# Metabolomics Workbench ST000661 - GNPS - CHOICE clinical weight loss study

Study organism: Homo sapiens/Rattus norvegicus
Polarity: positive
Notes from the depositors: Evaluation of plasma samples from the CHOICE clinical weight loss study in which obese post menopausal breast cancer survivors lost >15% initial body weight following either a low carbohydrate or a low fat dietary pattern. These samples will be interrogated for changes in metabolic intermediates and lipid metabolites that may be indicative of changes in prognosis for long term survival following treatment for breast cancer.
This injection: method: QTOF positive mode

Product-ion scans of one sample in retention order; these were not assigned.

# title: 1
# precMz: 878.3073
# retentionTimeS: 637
| m/z | intensità (%) |
| :-: | :-: |
| 604.537 | 64 |
| 603.533 | 30 |
| 580.536 | 4 |
| 579.529 | 5 |
| 578.522 | 100 |
| 577.518 | 53 |
| 576.504 | 5 |
//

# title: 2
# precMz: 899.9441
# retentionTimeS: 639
| m/z | intensità (%) |
| :-: | :-: |
| 882.756 | 30 |
| 881.773 | 19 |
| 870.753 | 80 |
| 864.749 | 19 |
| 626.524 | 11 |
| 616.635 | 49 |
| 614.512 | 16 |
| 604.540 | 33 |
| 603.532 | 16 |
| 602.527 | 100 |
| 601.535 | 20 |
| 601.512 | 14 |
| 600.516 | 46 |
| 600.500 | 67 |
| 599.559 | 12 |
| 599.498 | 33 |
| 588.513 | 13 |
| 578.544 | 19 |
| 578.515 | 31 |
| 577.522 | 15 |
| 265.274 | 33 |
| 264.268 | 25 |
//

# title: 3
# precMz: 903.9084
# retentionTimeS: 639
| m/z | intensità (%) |
| :-: | :-: |
| 900.947 | 5 |
| 886.793 | 19 |
| 630.553 | 9 |
| 629.548 | 4 |
| 606.552 | 52 |
| 605.550 | 30 |
| 604.537 | 100 |
| 603.534 | 67 |
| 602.522 | 58 |
| 601.519 | 34 |
| 578.521 | 6 |
//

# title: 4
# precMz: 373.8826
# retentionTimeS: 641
| m/z | intensità (%) |
| :-: | :-: |
| 175.162 | 17 |
| 162.137 | 11 |
| 161.133 | 22 |
| 148.118 | 24 |
| 147.120 | 100 |
| 135.127 | 20 |
| 134.102 | 5 |
| 133.098 | 10 |
| 131.089 | 20 |
| 129.073 | 15 |
| 119.088 | 42 |
//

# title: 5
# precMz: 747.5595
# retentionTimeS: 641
| m/z | intensità (%) |
| :-: | :-: |
| 747.559 | 100 |
| 671.591 | 2 |
| 379.242 | 2 |
| 379.212 | 8 |
| 369.349 | 32 |
| 337.203 | 3 |
| 319.192 | 27 |
| 287.277 | 2 |
| 243.210 | 2 |
| 233.227 | 1 |
| 175.148 | 2 |
| 161.135 | 2 |
| 147.122 | 2 |
//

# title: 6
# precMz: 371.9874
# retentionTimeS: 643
| m/z | intensità (%) |
| :-: | :-: |
| 356.071 | 47 |
| 311.999 | 39 |
| 269.955 | 36 |
| 268.957 | 36 |
| 267.997 | 27 |
| 245.219 | 34 |
| 244.228 | 52 |
| 235.241 | 34 |
| 230.204 | 42 |
| 217.194 | 32 |
| 215.179 | 24 |
| 196.039 | 100 |
| 195.038 | 92 |
| 177.155 | 33 |
| 162.140 | 56 |
| 152.155 | 27 |
| 148.121 | 75 |
| 147.116 | 65 |
| 135.115 | 32 |
| 117.975 | 66 |
| 116.968 | 73 |
| 81.069 | 30 |
//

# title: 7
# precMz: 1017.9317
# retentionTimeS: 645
| m/z | intensità (%) |
| :-: | :-: |
| 1017.936 | 100 |
| 999.770 | 2 |
| 959.824 | 7 |
| 959.787 | 2 |
| 957.788 | 2 |
| 957.708 | 2 |
| 895.778 | 31 |
| 737.690 | 3 |
| 672.591 | 2 |
| 649.593 | 3 |
| 647.567 | 3 |
| 493.481 | 2 |
| 369.351 | 32 |
| 147.117 | 2 |
//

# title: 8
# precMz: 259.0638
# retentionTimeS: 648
| m/z | intensità (%) |
| :-: | :-: |
| 259.065 | 100 |
| 218.045 | 3 |
| 218.028 | 17 |
| 217.020 | 22 |
| 200.063 | 2 |
| 158.082 | 6 |
| 158.013 | 23 |
| 156.961 | 6 |
| 98.976 | 13 |
//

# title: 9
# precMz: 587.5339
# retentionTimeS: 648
| m/z | intensità (%) |
| :-: | :-: |
| 587.533 | 100 |
| 195.038 | 6 |
//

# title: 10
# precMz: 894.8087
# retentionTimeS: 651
| m/z | intensità (%) |
| :-: | :-: |
| 621.571 | 4 |
| 620.566 | 5 |
| 607.554 | 9 |
| 606.557 | 10 |
| 595.557 | 11 |
| 594.554 | 13 |
| 593.544 | 15 |
| 592.534 | 9 |
| 581.486 | 5 |
| 581.126 | 7 |
| 580.917 | 12 |
| 580.553 | 23 |
| 579.532 | 100 |
| 577.702 | 11 |
| 327.290 | 5 |
| 253.253 | 12 |
//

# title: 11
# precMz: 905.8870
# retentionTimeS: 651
| m/z | intensità (%) |
| :-: | :-: |
| 888.807 | 4 |
| 632.568 | 11 |
| 631.567 | 4 |
| 608.569 | 10 |
| 607.567 | 6 |
| 606.553 | 100 |
| 605.549 | 51 |
| 604.537 | 69 |
| 603.534 | 36 |
| 578.521 | 7 |
| 577.518 | 4 |
//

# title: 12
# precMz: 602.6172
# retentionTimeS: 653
| m/z | intensità (%) |
| :-: | :-: |
| 602.623 | 100 |
| 600.632 | 5 |
| 537.245 | 4 |
| 252.295 | 2 |
| 252.270 | 40 |
| 163.142 | 2 |
| 161.141 | 2 |
//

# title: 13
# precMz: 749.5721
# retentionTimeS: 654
| m/z | intensità (%) |
| :-: | :-: |
| 749.571 | 100 |
| 673.614 | 9 |
| 381.232 | 8 |
| 381.212 | 4 |
| 369.352 | 84 |
| 321.210 | 33 |
| 189.170 | 4 |
| 161.132 | 5 |
//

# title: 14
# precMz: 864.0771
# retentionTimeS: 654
| m/z | intensità (%) |
| :-: | :-: |
| 846.809 | 21 |
| 846.768 | 5 |
| 604.531 | 9 |
| 590.557 | 100 |
| 589.556 | 37 |
| 578.543 | 5 |
| 578.526 | 22 |
| 577.508 | 8 |
| 564.538 | 77 |
| 563.539 | 38 |
//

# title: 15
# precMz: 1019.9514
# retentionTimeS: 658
| m/z | intensità (%) |
| :-: | :-: |
| 1019.946 | 100 |
| 737.694 | 4 |
| 731.670 | 2 |
| 369.351 | 39 |
//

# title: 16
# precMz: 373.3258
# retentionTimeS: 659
| m/z | intensità (%) |
| :-: | :-: |
| 357.069 | 97 |
| 331.950 | 26 |
| 315.005 | 21 |
| 313.107 | 13 |
| 313.016 | 47 |
| 286.901 | 45 |
| 283.056 | 12 |
| 271.941 | 20 |
| 268.997 | 100 |
| 266.996 | 16 |
| 250.970 | 15 |
| 217.012 | 11 |
| 201.050 | 14 |
| 197.044 | 30 |
| 196.041 | 27 |
| 195.038 | 77 |
| 150.130 | 12 |
| 149.124 | 12 |
| 148.122 | 9 |
| 116.970 | 65 |
| 73.058 | 16 |
| 73.049 | 18 |
//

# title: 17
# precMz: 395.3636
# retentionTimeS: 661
| m/z | intensità (%) |
| :-: | :-: |
| 395.367 | 56 |
| 232.984 | 5 |
| 201.044 | 100 |
| 195.035 | 5 |
| 140.986 | 10 |
| 98.941 | 7 |
//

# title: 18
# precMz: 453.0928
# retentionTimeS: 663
| m/z | intensità (%) |
| :-: | :-: |
| 453.087 | 31 |
| 259.064 | 100 |
| 217.018 | 33 |
//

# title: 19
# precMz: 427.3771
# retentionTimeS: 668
| m/z | intensità (%) |
| :-: | :-: |
| 367.256 | 46 |
| 315.264 | 11 |
| 232.999 | 55 |
| 232.992 | 48 |
| 185.117 | 100 |
| 165.091 | 36 |
| 146.895 | 7 |
| 139.113 | 14 |
| 71.093 | 10 |
| 59.063 | 18 |
//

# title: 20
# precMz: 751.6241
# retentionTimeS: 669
| m/z | intensità (%) |
| :-: | :-: |
| 749.250 | 10 |
| 692.492 | 40 |
| 691.533 | 100 |
| 691.507 | 52 |
| 383.289 | 93 |
| 369.341 | 15 |
//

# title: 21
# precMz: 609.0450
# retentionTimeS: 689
| m/z | intensità (%) |
| :-: | :-: |
| 609.048 | 21 |
| 393.036 | 100 |
| 217.018 | 10 |
//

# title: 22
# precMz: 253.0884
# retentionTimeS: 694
| m/z | intensità (%) |
| :-: | :-: |
| 253.089 | 9 |
| 195.036 | 100 |
| 134.979 | 6 |
| 116.969 | 80 |
| 59.064 | 44 |
//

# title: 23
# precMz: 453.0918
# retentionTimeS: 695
| m/z | intensità (%) |
| :-: | :-: |
| 453.093 | 30 |
| 259.065 | 100 |
| 217.018 | 32 |
//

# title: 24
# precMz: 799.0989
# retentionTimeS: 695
| m/z | intensità (%) |
| :-: | :-: |
| 799.103 | 16 |
| 605.075 | 32 |
| 587.056 | 6 |
| 411.047 | 100 |
| 217.018 | 58 |
//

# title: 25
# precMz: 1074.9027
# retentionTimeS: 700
| m/z | intensità (%) |
| :-: | :-: |
| 1074.913 | 100 |
| 1057.881 | 8 |
| 1056.988 | 2 |
| 1039.880 | 4 |
| 1027.838 | 30 |
| 997.791 | 31 |
| 881.007 | 1 |
| 880.966 | 1 |
| 880.747 | 2 |
| 757.544 | 7 |
| 686.955 | 1 |
| 505.267 | 5 |
| 252.983 | 2 |
//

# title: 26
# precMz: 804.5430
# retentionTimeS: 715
| m/z | intensità (%) |
| :-: | :-: |
| 804.549 | 100 |
| 786.661 | 1 |
| 745.476 | 13 |
| 744.623 | 2 |
| 744.456 | 9 |
| 621.484 | 12 |
| 610.062 | 1 |
| 599.502 | 1 |
| 394.033 | 1 |
| 393.038 | 1 |
| 184.073 | 1 |
| 146.980 | 1 |
//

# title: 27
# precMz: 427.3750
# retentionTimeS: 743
| m/z | intensità (%) |
| :-: | :-: |
| 427.377 | 46 |
| 369.043 | 5 |
| 344.979 | 12 |
| 324.909 | 11 |
| 315.255 | 7 |
| 297.247 | 8 |
| 262.982 | 9 |
| 233.142 | 11 |
| 233.100 | 11 |
| 233.078 | 28 |
| 233.011 | 33 |
| 232.991 | 60 |
| 217.019 | 100 |
| 195.037 | 8 |
| 185.118 | 57 |
| 146.876 | 4 |
| 139.112 | 5 |
//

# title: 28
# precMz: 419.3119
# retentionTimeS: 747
| m/z | intensità (%) |
| :-: | :-: |
| 419.317 | 55 |
| 359.017 | 9 |
| 358.966 | 9 |
| 314.990 | 67 |
| 314.976 | 9 |
| 299.012 | 44 |
| 275.163 | 4 |
| 239.000 | 26 |
| 225.109 | 33 |
| 225.083 | 7 |
| 217.019 | 50 |
| 195.037 | 51 |
| 149.023 | 100 |
| 127.149 | 14 |
| 116.968 | 12 |
| 85.109 | 7 |
| 71.089 | 27 |
| 57.072 | 7 |
//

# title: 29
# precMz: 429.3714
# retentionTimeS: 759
| m/z | intensità (%) |
| :-: | :-: |
| 429.372 | 100 |
| 371.158 | 2 |
| 371.054 | 51 |
| 353.043 | 2 |
| 341.021 | 5 |
| 329.007 | 11 |
| 237.082 | 8 |
| 235.150 | 3 |
| 235.066 | 35 |
| 217.018 | 5 |
| 205.124 | 3 |
| 195.036 | 35 |
| 193.056 | 3 |
| 193.020 | 12 |
| 177.091 | 2 |
| 165.092 | 41 |
| 163.112 | 3 |
| 156.999 | 5 |
| 116.968 | 11 |
//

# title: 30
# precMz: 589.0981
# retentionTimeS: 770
| m/z | intensità (%) |
| :-: | :-: |
| 589.102 | 11 |
| 395.073 | 100 |
| 201.044 | 47 |
//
